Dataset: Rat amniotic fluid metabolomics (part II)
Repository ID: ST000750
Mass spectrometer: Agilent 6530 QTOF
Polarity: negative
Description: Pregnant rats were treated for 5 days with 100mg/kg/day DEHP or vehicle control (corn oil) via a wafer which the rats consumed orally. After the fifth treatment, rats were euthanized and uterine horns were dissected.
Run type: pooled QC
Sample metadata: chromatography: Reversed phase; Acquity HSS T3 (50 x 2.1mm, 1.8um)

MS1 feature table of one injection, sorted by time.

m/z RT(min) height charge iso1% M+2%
585.487 22.91 4.3e3 1 47 -
410.175 22.91 4.2e3 - - -
647.454 22.91 3.3e3 1 43 -
655.406 22.91 2.8e3 1 38 87
547.181 22.91 2.7e3 - - -
401.169 22.91 2.6e3 - - -
715.447 22.91 2.6e3 1 48 -
468.184 22.91 1.8e3 - - -
282.401 22.91 1.8e3 - - -
646.425 22.91 1.8e3 - - -
497.166 22.91 1.6e3 - - -
615.168 22.91 1.5e3 - - -
447.347 22.91 1.3e3 - - -
783.432 22.91 1.2e3 - - -
413.117 22.91 1.1e3 - - -
565.152 22.91 1.0e3 - - -
851.416 22.91 9.5e2 - - -
751.391 22.91 9.4e2 - - -
705.427 22.91 9.4e2 - - -
722.461 22.91 9.2e2 - - -
403.306 22.92 2.5e3 - - -
395.279 22.92 2.1e3 - - -
444.175 22.92 1.7e3 - - -
423.147 22.92 1.6e3 - - -
384.167 22.92 1.2e3 - - -
226.976 22.92 9.1e2 - - -
395.273 22.93 2.0e3 - - -
433.185 22.93 1.1e3 - - -
313.182 22.94 1.6e3 - - -
432.185 22.94 1.4e3 - - -
677.553 22.94 4.2e3 1 54 -
389.221 22.94 3.0e3 - - -
469.170 22.94 2.6e3 1 32 -
315.252 22.94 2.3e3 - - -
461.133 22.94 1.0e3 - - -
471.160 22.95 3.0e3 - - -
481.190 22.95 1.8e3 - - -
442.202 22.95 1.7e3 - - -
473.162 22.95 1.6e3 - - -
445.207 22.96 2.6e3 - - -
477.301 22.97 3.8e3 - - -
513.276 22.97 2.8e3 - - -
138.895 22.97 1.8e3 - - -
826.468 22.97 1.2e3 1 58 -
371.235 22.98 2.7e3 - - -
516.155 22.98 2.5e3 - - -
512.203 22.98 1.7e3 - - -
474.209 22.98 1.4e3 - - -
816.440 22.99 1.7e3 1 63 73
467.199 22.99 1.5e3 - - -
506.133 22.99 1.4e3 - - -
473.362 22.99 1.2e3 1 46 -
155.003 22.99 9.1e2 - - -
337.236 22.99 3.3e3 1 24 -
417.180 22.99 2.5e3 - - -
409.151 22.99 1.6e3 - - -
148.931 22.99 1.2e3 - - -
398.172 22.99 1.2e3 - - -
514.197 22.99 9.1e2 - - -
425.361 23.00 1.2e3 - - -
508.122 23.00 1.2e3 - - -
395.130 23.00 1.1e3 - - -
260.909 23.00 1.1e3 - - -
184.905 23.00 9.2e2 - - -
379.156 23.01 1.4e3 - - -
375.253 23.01 1.2e3 - - -
517.159 23.01 1.0e3 - - -
455.193 23.01 9.8e2 - - -
653.555 23.01 9.3e2 - - -
502.175 23.02 1.9e3 - - -
172.870 23.02 1.2e3 - - -
929.540 23.02 1.2e3 - - -
173.926 23.03 2.9e3 - - -
173.958 23.03 1.7e3 - - -
593.479 23.03 1.0e3 - - -
115.952 23.04 1.1e3 - - -
119.908 23.04 2.7e3 - - -
159.947 23.04 1.2e3 - - -
232.918 23.04 1.1e3 - - -
325.273 23.04 9.4e2 - - -
102.944 23.06 3.4e3 - - -
953.537 23.06 2.5e3 - - -
508.875 23.06 1.1e3 - - -
425.266 23.07 2.4e3 - - -
863.559 23.07 2.0e3 - - -
295.264 23.07 1.7e3 - - -
182.900 23.07 1.4e3 - - -
184.899 23.07 1.1e3 - - -
395.261 23.07 1.1e3 - - -
487.228 23.07 1.0e3 - - -
102.933 23.08 3.5e3 - - -
102.953 23.08 2.8e3 - - -
205.840 23.09 1.7e3 - - -
440.890 23.09 1.5e3 - - -
149.919 23.09 1.3e3 - - -
227.201 23.09 1.9e3 - - -
201.888 23.09 1.3e3 - - -
207.836 23.10 1.4e3 - - -
313.172 23.10 1.4e3 - - -
248.964 23.11 2.4e3 - - -
372.901 23.11 1.6e3 - - -
310.931 23.12 2.4e3 - - -
378.918 23.12 1.8e3 - - -
207.921 23.12 1.1e3 - - -
807.504 23.12 1.0e3 - - -
481.330 23.13 1.5e3 - - -
165.898 23.13 1.0e3 - - -
414.889 23.13 1.0e3 - - -
174.870 23.13 9.4e2 - - -
173.959 23.14 1.7e3 - - -
369.245 23.14 1.3e3 - - -
909.553 23.14 9.1e2 1 69 -
864.564 23.14 9.1e2 - - -
911.566 23.14 1.6e3 1 50 -
679.154 23.15 1.5e3 - - -
611.165 23.16 1.5e3 - - -
539.170 23.16 9.5e2 - - -
446.191 23.17 2.8e3 1 36 44
487.226 23.17 2.6e3 - - -
709.454 23.17 2.0e3 1 36 43
405.176 23.17 2.0e3 - - -
498.140 23.17 1.9e3 - - -
913.580 23.17 1.8e3 1 58 -
440.157 23.17 1.5e3 - - -
755.412 23.17 1.3e3 1 58 61
855.449 23.17 1.3e3 - - -
477.198 23.17 1.2e3 - - -
737.448 23.17 1.0e3 1 54 -
413.135 23.18 5.0e3 1 24 51
403.177 23.18 4.8e3 - - -
404.165 23.18 4.6e3 - - -
657.504 23.18 4.1e3 1 47 -
428.188 23.18 3.6e3 1 42 -
409.208 23.18 2.8e3 - - -
787.461 23.18 2.6e3 - - -
437.196 23.18 2.5e3 1 42 -
957.742 23.18 2.5e3 1 74 -
470.198 23.18 2.4e3 - - -
907.726 23.18 2.3e3 1 47 56
666.450 23.18 1.9e3 - - -
499.174 23.18 1.8e3 - - -
542.165 23.18 1.8e3 - - -
418.158 23.18 1.8e3 - - -
890.757 23.18 1.7e3 - - -
725.490 23.18 1.7e3 - - -
507.114 23.18 1.7e3 1 34 67
398.216 23.18 1.5e3 - - -
781.443 23.18 1.4e3 1 41 48
708.465 23.18 1.4e3 - - -
400.185 23.18 9.5e2 - - -
647.474 23.18 9.4e2 - - -
549.196 23.19 3.3e3 1 31 -
543.177 23.19 2.3e3 - - -
425.159 23.19 2.2e3 1 29 22
409.139 23.19 1.9e3 - - -
663.427 23.19 1.7e3 1 33 -
611.169 23.19 1.7e3 - - -
567.535 23.19 1.6e3 - - -
381.253 23.19 1.5e3 1 32 -
460.181 23.19 1.3e3 - - -
399.192 23.19 1.2e3 - - -
517.146 23.19 2.2e3 1 37 -
471.189 23.19 2.1e3 - - -
393.271 23.19 2.0e3 - - -
617.185 23.19 1.5e3 1 53 -
567.162 23.19 1.0e3 - - -
435.196 23.19 1.0e3 - - -
492.362 23.19 9.6e2 - - -
917.418 23.19 9.2e2 1 60 -
711.173 23.20 2.4e3 1 51 -
481.329 23.21 1.8e3 - - -
583.255 23.22 2.8e3 1 33 -
581.240 23.22 2.0e3 1 49 -
605.237 23.22 1.1e3 - - -
643.277 23.23 2.6e3 1 31 -
121.904 23.23 1.5e3 - - -
297.124 23.23 1.1e3 - - -
603.219 23.23 9.8e2 - - -
115.921 23.24 3.5e3 - - -
201.888 23.24 2.9e3 - - -
165.894 23.24 2.5e3 - - -
160.842 23.24 2.0e3 - - -
203.885 23.24 2.0e3 - - -
135.899 23.24 1.5e3 - - -
193.857 23.24 1.4e3 - - -
215.869 23.24 1.1e3 - - -
125.873 23.24 1.1e3 - - -
215.031 23.24 1.0e3 - - -
120.908 23.24 9.9e2 - - -
321.222 23.24 9.7e2 - - -
205.840 23.24 4.3e3 - - -
207.837 23.24 3.4e3 - - -
159.947 23.24 2.4e3 - - -
153.868 23.24 1.9e3 - - -
191.863 23.24 1.4e3 - - -
209.835 23.24 1.2e3 - - -
459.220 23.24 1.1e3 - - -
155.866 23.24 1.0e3 - - -
149.918 23.25 1.8e3 - - -
403.166 23.25 1.1e3 - - -
427.283 23.25 9.3e2 - - -
409.307 23.26 1.1e3 - - -
395.272 23.26 9.9e2 - - -
207.924 23.27 1.1e3 - - -
483.326 23.27 1.0e3 1 33 -
173.957 23.28 2.2e3 - - -
489.218 23.28 1.2e3 - - -
369.239 23.28 1.0e3 - - -
372.901 23.29 1.5e3 - - -
256.238 23.29 1.2e3 - - -
148.932 23.29 1.0e3 - - -
576.860 23.32 9.9e2 - - -
227.201 23.33 1.7e3 - - -
269.248 23.33 1.2e3 - - -
284.930 23.33 9.1e2 - - -
352.916 23.36 9.6e2 - - -
304.913 23.37 2.3e3 - - -
335.294 23.37 1.9e3 1 33 -
297.278 23.37 1.9e3 - - -
148.936 23.37 1.1e3 - - -
385.311 23.38 2.8e3 1 24 -
231.930 23.38 1.2e3 - - -
184.900 23.38 1.0e3 - - -
381.259 23.38 9.5e2 - - -
310.930 23.39 2.3e3 - - -
104.951 23.39 9.1e2 - - -
102.953 23.40 3.0e3 - - -
807.502 23.40 1.3e3 - - -
300.901 23.40 9.8e2 - - -
482.876 23.42 9.5e2 - - -
148.932 23.45 1.2e3 - - -
368.889 23.45 9.2e2 - - -
232.916 23.49 1.4e3 - - -
361.312 23.49 1.8e3 1 24 -
284.877 23.49 9.5e2 - - -
231.932 23.50 1.3e3 - - -
284.929 23.50 9.5e2 - - -
761.544 23.53 3.6e3 1 42 14
929.538 23.53 1.2e3 - - -
414.890 23.53 1.2e3 - - -
260.910 23.54 9.9e2 - - -
207.922 23.55 1.2e3 - - -
148.933 23.57 1.1e3 - - -
378.918 23.59 1.9e3 - - -
362.944 23.59 1.1e3 - - -
440.888 23.60 1.8e3 - - -
807.503 23.60 1.2e3 - - -
787.526 23.61 9.5e2 1 44 -
102.953 23.62 2.6e3 - - -
792.539 23.63 1.3e3 1 41 -
400.335 23.64 1.4e3 - - -
174.868 23.64 1.1e3 - - -
762.577 23.65 1.4e3 1 48 -
752.544 23.65 1.2e3 1 59 49
184.899 23.66 1.2e3 - - -
405.299 23.66 9.8e2 - - -
485.242 23.66 9.3e2 - - -
722.501 23.67 2.5e3 1 41 -
232.917 23.68 1.3e3 - - -
896.587 23.69 1.8e3 1 45 43
943.499 23.69 1.2e3 - - -
194.924 23.69 1.2e3 - - -
813.537 23.70 2.3e3 1 48 -
881.525 23.70 1.4e3 1 62 -
842.553 23.70 1.1e3 - - -
735.523 23.71 2.7e3 1 45 49
875.506 23.71 1.5e3 1 49 -
831.501 23.71 9.3e2 - - -
907.625 23.72 1.0e3 1 59 -
132.869 23.73 3.6e3 - - -
198.931 23.73 1.2e3 - - -
808.513 23.75 9.2e2 - - -
233.860 23.75 9.1e2 - - -
102.944 23.76 3.0e3 - - -
218.955 23.76 1.2e3 - - -
748.515 23.77 3.4e3 1 37 -
763.562 23.80 4.4e3 - - -
733.551 23.80 2.1e3 1 46 -
363.328 23.80 1.3e3 - - -
831.550 23.80 1.0e3 - - -
753.530 23.80 9.6e2 - - -
104.951 23.82 9.5e2 - - -
166.924 23.83 1.3e3 - - -
798.530 23.85 2.7e3 1 55 22
101.024 23.85 2.5e3 - - -
372.901 23.85 1.9e3 - - -
300.903 23.85 9.5e2 - - -
576.859 23.85 9.4e2 - - -
508.877 23.86 1.4e3 - - -
828.511 23.87 1.1e3 - - -
812.549 23.88 2.4e3 1 55 -
148.933 23.88 1.4e3 - - -
362.943 23.88 1.3e3 - - -
189.918 23.88 9.7e2 - - -
774.529 23.90 3.4e3 1 51 16
198.930 23.91 1.1e3 - - -
794.554 23.92 2.1e3 1 43 -
490.217 23.92 1.0e3 - - -
479.186 23.94 9.9e2 - - -
104.954 23.94 9.6e2 - - -
848.546 23.94 9.5e2 1 71 -
149.918 23.95 1.3e3 - - -
446.904 23.95 1.1e3 - - -
215.869 23.95 9.2e2 - - -
824.544 23.97 4.2e3 1 51 19
149.920 23.97 1.3e3 - - -
191.863 23.97 9.9e2 - - -
164.837 23.99 1.3e3 - - -
162.932 23.99 1.2e3 - - -
898.558 23.99 9.2e2 - - -
570.466 24.00 2.9e3 1 35 38
760.548 24.00 1.4e3 1 59 70
431.197 24.00 9.5e2 - - -
192.928 24.01 4.9e3 - - -
159.947 24.01 2.3e3 - - -
580.497 24.01 1.7e3 1 42 -
770.577 24.01 1.5e3 1 41 -
284.267 24.01 1.3e3 - - -
171.944 24.01 9.5e2 - - -
878.525 24.02 4.0e3 1 33 -
951.526 24.02 2.2e3 1 42 -
820.569 24.02 1.8e3 1 53 -
867.496 24.02 1.7e3 - - -
873.512 24.02 1.6e3 - - -
424.228 24.02 1.4e3 - - -
895.499 24.02 1.1e3 1 41 61
722.667 24.02 1.1e3 - - -
687.546 24.02 1.0e3 - - -
805.525 24.03 3.9e3 1 44 -
194.924 24.03 2.3e3 - - -
868.513 24.03 1.1e3 - - -
180.899 24.03 9.7e2 - - -
218.954 24.04 2.5e3 - - -
935.486 24.04 1.5e3 1 60 56
819.500 24.04 1.1e3 - - -
869.499 24.04 9.7e2 1 37 -
941.497 24.04 9.1e2 - - -
874.556 24.05 4.3e3 1 62 23
833.514 24.05 3.4e3 1 64 -
832.524 24.05 2.0e3 - - -
712.639 24.05 1.3e3 - - -
384.162 24.05 9.3e2 - - -
203.972 24.05 2.4e3 - - -
115.955 24.05 2.4e3 - - -
942.536 24.05 1.1e3 1 65 -
864.533 24.05 1.0e3 - - -
134.888 24.06 3.8e3 - - -
774.530 24.07 1.2e3 1 47 -
812.543 24.08 1.0e3 1 64 -
590.479 24.08 9.8e2 1 45 -
489.214 24.09 3.3e3 - - -
588.475 24.09 1.7e3 - - -
203.885 24.09 1.7e3 - - -
589.479 24.09 1.1e3 - - -
684.452 24.09 9.3e2 - - -
381.257 24.09 9.1e2 - - -
481.330 24.10 3.3e3 1 39 51
850.561 24.10 4.9e3 1 50 17
818.517 24.10 4.4e3 1 47 -
182.899 24.10 2.3e3 - - -
880.491 24.10 1.8e3 - - -
948.475 24.10 1.6e3 1 57 -
881.509 24.10 1.4e3 - - -
762.515 24.10 1.1e3 1 46 -
191.862 24.10 1.1e3 - - -
918.547 24.10 1.0e3 1 64 -
840.534 24.10 9.1e2 1 55 -
740.502 24.11 4.2e3 1 47 44
138.895 24.11 3.2e3 - - -
339.327 24.11 3.0e3 1 22 -
619.288 24.11 2.0e3 - - -
184.898 24.11 1.6e3 - - -
232.918 24.11 1.2e3 - - -
479.190 24.11 9.4e2 - - -
393.145 24.11 9.3e2 - - -
215.871 24.11 9.3e2 - - -
125.874 24.12 1.2e3 - - -
800.543 24.13 2.3e3 1 55 -
209.833 24.14 9.5e2 - - -
508.878 24.15 1.1e3 - - -
414.889 24.15 1.0e3 - - -
102.941 24.16 3.1e3 - - -
368.891 24.16 1.0e3 - - -
554.203 24.16 9.9e2 - - -
763.553 24.17 1.4e3 1 49 50
841.566 24.17 1.4e3 1 62 -
149.918 24.17 1.2e3 - - -
372.903 24.18 1.2e3 - - -
365.342 24.19 2.1e3 1 34 -
440.888 24.19 1.5e3 - - -
153.868 24.19 9.7e2 - - -
134.893 24.20 4.1e3 - - -
134.864 24.20 3.2e3 - - -
338.906 24.20 9.3e2 - - -
169.833 24.20 9.1e2 - - -
203.886 24.21 2.1e3 - - -
164.836 24.21 1.5e3 - - -
912.522 24.22 2.3e3 1 52 -
906.504 24.22 2.2e3 1 66 -
974.490 24.22 1.9e3 1 69 -
